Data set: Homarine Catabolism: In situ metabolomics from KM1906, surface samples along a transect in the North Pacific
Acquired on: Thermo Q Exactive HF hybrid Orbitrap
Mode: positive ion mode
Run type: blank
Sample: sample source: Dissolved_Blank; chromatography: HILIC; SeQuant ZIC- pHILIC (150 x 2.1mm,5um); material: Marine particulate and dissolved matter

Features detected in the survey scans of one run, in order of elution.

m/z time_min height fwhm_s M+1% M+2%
420.332 17.84 2.2e4 61 - -
576.805 17.84 2.0e4 13 - -
211.097 17.84 2.0e4 97 - -
84.058 17.84 1.9e4 19 - -
213.077 17.84 1.6e4 12 - -
781.696 17.85 5.3e4 10 - -
602.747 17.85 4.3e4 12 - -
624.728 17.85 2.9e4 12 - -
540.740 17.85 2.9e4 11 - -
359.872 17.85 2.7e4 19 - -
439.884 17.85 2.1e4 8 - -
213.278 17.85 1.7e4 96 - -
385.924 17.85 1.6e4 17 - -
776.740 17.87 8.7e4 9 - -
547.845 17.87 6.2e4 11 - -
542.890 17.87 5.5e4 11 - -
341.862 17.87 4.8e4 20 - -
319.880 17.87 4.8e4 15 - -
264.893 17.87 4.7e4 14 - -
569.827 17.87 3.9e4 14 - -
490.894 17.87 3.2e4 13 - -
535.781 17.87 2.8e4 12 - -
562.720 17.87 2.5e4 16 - -
759.714 17.87 2.4e4 7 - -
520.356 17.87 2.3e4 18 - -
227.265 17.87 2.1e4 13 - -
584.702 17.87 2.1e4 12 - -
302.991 17.87 2.0e4 18 - -
140.107 17.87 1.6e4 27 - -
619.774 17.87 1.6e4 10 - -
557.761 17.87 1.6e4 12 - -
497.832 17.88 1.3e5 11 - -
285.964 17.88 8.9e4 18 - -
754.758 17.88 5.9e4 8 - -
793.766 17.88 5.4e4 9 - -
798.721 17.88 5.3e4 11 - -
808.632 17.88 2.8e4 10 - -
303.903 17.88 2.6e4 23 - -
581.761 17.88 2.5e4 14 - -
786.651 17.88 2.5e4 9 - -
531.885 17.88 2.1e4 8 - -
400.900 17.88 1.8e4 15 - -
462.147 17.88 1.7e4 47 - -
216.159 17.88 1.7e4 6 - -
340.866 17.90 1.2e5 19 - -
303.915 17.90 1.1e5 18 - -
536.841 17.90 9.6e4 13 - -
502.787 17.90 8.1e4 10 - -
382.889 17.90 6.9e4 20 - -
278.862 17.90 6.4e4 16 - -
300.844 17.90 6.4e4 21 - -
803.677 17.90 5.0e4 8 - -
788.811 17.90 4.0e4 7 - -
325.885 17.90 3.2e4 19 - -
258.930 17.90 2.9e4 10 - -
516.863 17.90 2.9e4 11 - -
603.743 17.90 2.8e4 14 - -
764.670 17.90 2.3e4 6 - -
574.826 17.90 1.9e4 9 - -
425.856 17.90 1.7e4 20 - -
556.828 17.90 1.7e4 5 - -
259.937 17.91 1.2e5 14 - -
347.879 17.91 9.2e4 23 - -
568.734 17.91 7.2e4 16 - -
771.784 17.91 5.1e4 7 - -
298.959 17.91 3.8e4 13 - -
357.892 17.91 2.7e4 21 - -
521.818 17.91 2.5e4 10 - -
136.076 17.91 1.7e4 12 - -
564.872 17.91 1.6e4 13 - -
597.792 17.93 4.1e4 14 - -
352.937 17.93 2.1e4 17 - -
366.911 17.94 3.4e4 20 - -
423.915 17.94 2.4e4 19 - -
404.870 17.94 1.8e4 19 - -
206.140 17.94 1.7e4 8 - -
178.123 17.94 1.6e4 62 - -
344.929 17.96 4.3e4 16 - -
322.826 17.96 3.5e4 22 - -
590.715 17.96 2.9e4 18 - -
286.874 17.96 2.0e4 16 - -
337.890 17.96 2.0e4 15 - -
151.112 17.96 1.9e4 6 - -
416.374 17.96 1.8e4 7 - -
517.862 17.96 1.6e4 12 - -
363.844 17.98 3.2e4 22 - -
495.849 17.98 2.9e4 21 - -
249.185 17.98 2.1e4 13 - -
500.805 17.98 1.9e4 17 - -
212.165 17.98 1.6e4 208 - -
82.053 17.98 1.6e4 19 - -
381.854 17.99 2.5e4 23 - -
151.097 17.99 2.0e4 25 - -
66.035 17.99 1.9e4 21 - -
328.834 18.01 9.3e4 23 - -
384.829 18.01 3.7e4 21 - -
369.861 18.02 2.9e4 11 - -
344.808 18.02 1.8e4 22 - -
77.039 18.04 3.4e4 22 - -
480.818 18.04 2.5e4 21 - -
640.787 18.04 1.7e4 18 - -
111.039 18.04 1.6e4 7 - -
183.102 18.05 1.8e4 22 - -
113.060 18.05 1.8e4 43 - -
217.950 18.07 1.6e4 7 - -
136.950 18.13 4.1e4 16 - -
111.040 18.15 1.7e4 23 - -
141.051 18.18 6.0e4 20 - -
401.888 18.19 4.3e4 90 - -
149.117 18.26 1.6e4 36 - -
456.883 18.26 1.6e4 89 - -
153.077 18.27 2.0e4 57 - -
475.894 18.29 1.7e4 27 - -
170.118 18.30 1.7e4 6 - -
464.797 18.35 1.6e4 12 - -
387.913 18.37 2.4e4 14 - -
354.926 18.38 1.0e5 12 - -
359.882 18.38 8.0e4 12 - -
408.801 18.38 3.7e4 13 - -
151.097 18.38 1.9e4 13 - -
462.855 18.38 1.9e4 17 - -
430.783 18.38 1.9e4 10 - -
77.039 18.40 3.2e4 9 - -
274.937 18.40 1.7e4 11 - -
300.928 18.40 1.7e4 21 - -
399.846 18.40 1.6e4 11 - -
386.819 18.41 7.7e4 12 - -
442.814 18.41 2.0e4 15 - -
171.102 18.43 1.6e4 17 - -
232.114 18.44 1.8e4 20 - -
251.985 18.44 1.8e4 100 - -
440.906 18.44 1.8e4 22 - -
141.051 18.49 5.3e4 8 - -
85.051 18.52 4.5e4 5 - -
85.077 18.52 4.0e4 18 - -
106.066 18.52 1.9e4 7 - -
70.041 18.52 1.7e4 18 - -
197.009 18.52 1.7e4 7 - -
136.076 18.52 1.6e4 9 - -
186.197 18.52 1.6e4 16 - -
96.056 18.54 5.0e4 12 - -
86.097 18.54 2.4e4 7 - -
213.078 18.54 2.2e4 34 - -
113.046 18.54 2.1e4 14 - -
335.978 18.54 2.1e4 146 - -
97.051 18.54 2.1e4 13 - -
137.057 18.54 2.0e4 15 - -
101.035 18.54 1.7e4 37 - -
256.984 18.54 1.6e4 74 - -
506.853 18.54 1.6e4 41 - -
144.928 18.55 1.2e5 41 - -
469.939 18.55 2.6e4 83 - -
144.081 18.55 2.1e4 20 - -
135.067 18.55 1.8e4 31 - -
314.147 18.55 1.6e4 19 - -
115.076 18.55 1.6e4 129 - -
77.039 18.57 4.8e4 11 - -
279.903 18.57 1.9e4 84 - -
265.177 18.57 1.7e4 65 - -
89.108 18.58 4.9e4 110 - -
182.027 18.58 1.8e4 20 - -
129.077 18.60 4.2e4 138 - -
141.091 18.60 2.0e4 35 - -
210.197 18.60 2.0e4 75 - -
261.121 18.60 1.9e4 49 - -
175.119 18.61 3.4e4 29 - -
108.081 18.61 1.7e4 157 - -
312.041 18.61 1.6e4 5 - -
140.959 18.65 5.0e4 73 - -
479.863 18.65 2.4e4 58 - -
211.062 18.65 1.8e4 40 - -
252.929 18.65 1.8e4 7 - -
139.112 18.65 1.6e4 18 - -
142.004 18.66 3.4e4 70 - -
99.075 18.66 1.7e4 75 - -
340.268 18.69 1.8e4 97 - -
125.082 18.71 1.6e4 52 - -
109.076 18.72 2.1e4 20 - -
165.068 18.72 1.8e4 45 - -
140.107 18.72 1.6e4 23 - -
143.049 18.72 1.6e4 8 - -
124.041 18.74 3.2e4 66 - -
179.064 18.74 1.8e4 66 - -
171.960 18.74 1.6e4 47 - -
102.034 18.77 2.1e4 26 - -
228.105 18.77 2.0e4 27 - -
265.177 18.77 1.9e4 70 - -
151.112 18.77 1.7e4 53 - -
318.939 18.79 3.8e4 35 - -
402.884 18.79 3.5e4 12 - -
395.920 18.79 2.8e4 92 - -
124.051 18.79 2.7e4 11 - -
447.347 18.79 1.9e4 40 - -
300.977 18.79 1.7e4 86 - -
236.898 18.79 1.6e4 9 - -
396.916 18.80 1.0e5 171 29 19
77.039 18.80 5.2e4 22 - -
304.900 18.80 3.1e4 34 - -
440.906 18.80 1.9e4 34 - -
338.870 18.80 1.8e4 42 - -
